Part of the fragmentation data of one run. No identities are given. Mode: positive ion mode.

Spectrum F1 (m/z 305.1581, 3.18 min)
194.082 10
226.075 3
275.048 8
305.158 100

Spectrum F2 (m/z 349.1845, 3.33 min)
288.168 3
303.181 10
349.185 100

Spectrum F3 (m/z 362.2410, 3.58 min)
361.201 4
362.242 100

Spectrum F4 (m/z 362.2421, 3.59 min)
204.082 3
362.241 100

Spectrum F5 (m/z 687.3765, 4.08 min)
687.376 100

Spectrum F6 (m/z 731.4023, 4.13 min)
731.404 100

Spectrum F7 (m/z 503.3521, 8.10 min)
133.083 7
177.111 10
407.330 15
503.356 100

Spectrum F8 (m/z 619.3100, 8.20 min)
499.362 6
617.423 10
619.309 100

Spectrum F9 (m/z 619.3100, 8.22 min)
499.361 8
500.361 3
539.359 2
617.371 2
619.312 100

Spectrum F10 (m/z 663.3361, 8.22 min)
543.391 6
544.381 4
661.446 2
663.338 100

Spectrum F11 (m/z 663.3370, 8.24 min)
339.162 1
371.161 2
543.387 6
544.399 3
561.400 1
563.409 1
663.337 100

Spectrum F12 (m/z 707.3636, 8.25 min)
587.408 4
607.432 4
707.363 100

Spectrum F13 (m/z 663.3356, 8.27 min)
543.384 6
561.403 4
583.385 3
663.338 100

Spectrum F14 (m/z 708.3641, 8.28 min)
587.414 7
588.421 7
708.366 100

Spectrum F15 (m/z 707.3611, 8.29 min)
588.418 3
605.424 4
606.427 4
607.432 4
705.468 3
707.363 100

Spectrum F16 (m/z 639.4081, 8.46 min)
639.409 100

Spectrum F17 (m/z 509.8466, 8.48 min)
133.087 13
144.077 11
166.091 15
177.111 18
221.138 8
289.163 9
333.189 15
377.212 12
389.212 8
397.179 9
429.317 8
507.327 100
508.334 29

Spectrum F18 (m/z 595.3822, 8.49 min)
469.243 3
595.382 100

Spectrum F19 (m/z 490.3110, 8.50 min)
133.084 12
144.075 7
177.110 7
178.116 6
289.165 8
333.190 9
377.218 10
481.256 5
487.355 8
488.364 7
490.310 100

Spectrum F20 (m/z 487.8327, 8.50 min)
133.086 96
144.076 59
166.088 42
177.110 100
221.137 34
243.118 31
289.160 44
331.182 38
333.188 47
419.221 37
481.261 38

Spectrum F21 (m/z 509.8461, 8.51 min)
133.087 12
144.080 8
333.189 7
377.205 6
415.182 6
421.213 7
433.192 12
451.206 6
452.212 5
507.328 100
508.331 34

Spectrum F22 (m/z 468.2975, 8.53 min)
133.087 10
144.076 4
166.089 4
177.112 4
221.140 5
289.165 5
333.187 5
377.209 4
385.177 5
465.292 5
468.296 100

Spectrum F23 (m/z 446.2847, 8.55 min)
133.084 11
166.089 8
177.111 7
233.070 10
333.190 19
419.220 7
443.287 7
443.335 11
443.774 8
444.337 8
446.283 100

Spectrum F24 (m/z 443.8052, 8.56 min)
133.086 100
144.077 50
233.071 64
333.190 69
437.236 46

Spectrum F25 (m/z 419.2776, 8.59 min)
133.085 5
419.278 100

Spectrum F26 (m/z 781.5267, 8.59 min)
133.086 1
781.529 100

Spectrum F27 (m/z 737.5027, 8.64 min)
178.114 1
737.500 100

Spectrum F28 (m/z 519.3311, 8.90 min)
133.087 9
144.078 5
162.989 15
177.109 5
181.001 5
233.065 5
333.189 9
359.210 9
361.203 7
377.217 6
507.274 5
517.371 91
519.330 100

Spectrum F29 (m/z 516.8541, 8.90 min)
133.084 100
333.185 85

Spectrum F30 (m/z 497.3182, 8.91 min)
144.078 4
166.087 5
177.114 8
289.161 6
331.173 4
333.186 4
375.197 5
377.213 5
427.210 6
497.318 100

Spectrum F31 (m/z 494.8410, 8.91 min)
133.085 57
144.077 64
166.087 38
177.112 100
188.098 29
221.135 42
289.164 38
333.188 99
377.212 35
427.207 64
481.260 29

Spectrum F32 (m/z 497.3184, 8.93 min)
133.087 5
144.074 8
177.111 11
289.175 6
377.212 8
391.199 6
427.208 7
497.317 100

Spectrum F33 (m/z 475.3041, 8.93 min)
133.084 6
144.075 4
177.111 7
289.164 3
333.187 4
357.216 4
375.196 4
437.234 4
472.296 4
473.343 64
475.305 100

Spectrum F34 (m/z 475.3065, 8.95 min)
144.074 7
177.116 6
221.140 7
375.213 8
377.212 7
473.345 65
475.306 100

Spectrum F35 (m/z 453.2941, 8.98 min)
133.086 14
233.067 8
377.216 8
453.295 100

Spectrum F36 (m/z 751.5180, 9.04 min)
133.090 2
751.518 100

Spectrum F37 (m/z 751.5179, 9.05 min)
177.111 1
751.517 100

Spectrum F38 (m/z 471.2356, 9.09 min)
142.936 13
391.278 5
471.236 100

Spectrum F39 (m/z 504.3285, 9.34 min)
133.088 7
144.075 9
166.094 5
177.109 6
188.099 6
333.188 6
377.223 7
501.377 19
502.369 8
504.326 100

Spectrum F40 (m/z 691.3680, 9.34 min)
133.085 5
142.936 3
144.076 5
155.102 3
177.112 5
188.104 4
221.139 4
571.417 6
572.429 4
691.368 100

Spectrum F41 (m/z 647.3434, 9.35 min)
527.395 10
528.393 4
647.343 100

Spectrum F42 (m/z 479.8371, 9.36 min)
133.087 100
144.077 90
166.090 41
177.110 59
188.102 27
222.147 29
283.182 26
289.166 56
333.189 52
375.198 32
377.215 62
463.251 26
471.334 29

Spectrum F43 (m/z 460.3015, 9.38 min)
133.088 17
144.076 11
177.117 9
289.164 10
333.188 9
377.220 13
457.290 10
458.302 7
458.359 11
460.303 100

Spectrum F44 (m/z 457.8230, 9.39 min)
133.088 100
144.079 77
166.091 75
177.112 73
221.134 45
289.171 45
333.194 56
377.217 58
419.225 48
437.241 90

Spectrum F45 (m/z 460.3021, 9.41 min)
177.112 6
333.193 15
457.345 10
460.302 100

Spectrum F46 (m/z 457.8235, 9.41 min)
144.076 82
166.090 49
177.108 59
233.063 55
377.214 100

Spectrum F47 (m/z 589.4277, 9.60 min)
589.427 100

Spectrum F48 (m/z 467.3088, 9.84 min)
467.309 100

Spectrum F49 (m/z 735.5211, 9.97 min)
735.522 100

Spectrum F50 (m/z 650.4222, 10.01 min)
133.086 5
647.471 100
648.471 66
650.423 31

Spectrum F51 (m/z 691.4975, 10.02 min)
691.497 100
691.652 1

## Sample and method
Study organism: Homo sapiens
Instrument: maXis
Health: no asthma
Material: child mattress dust
Study: Mattress Dust
Keywords: asthma
Repository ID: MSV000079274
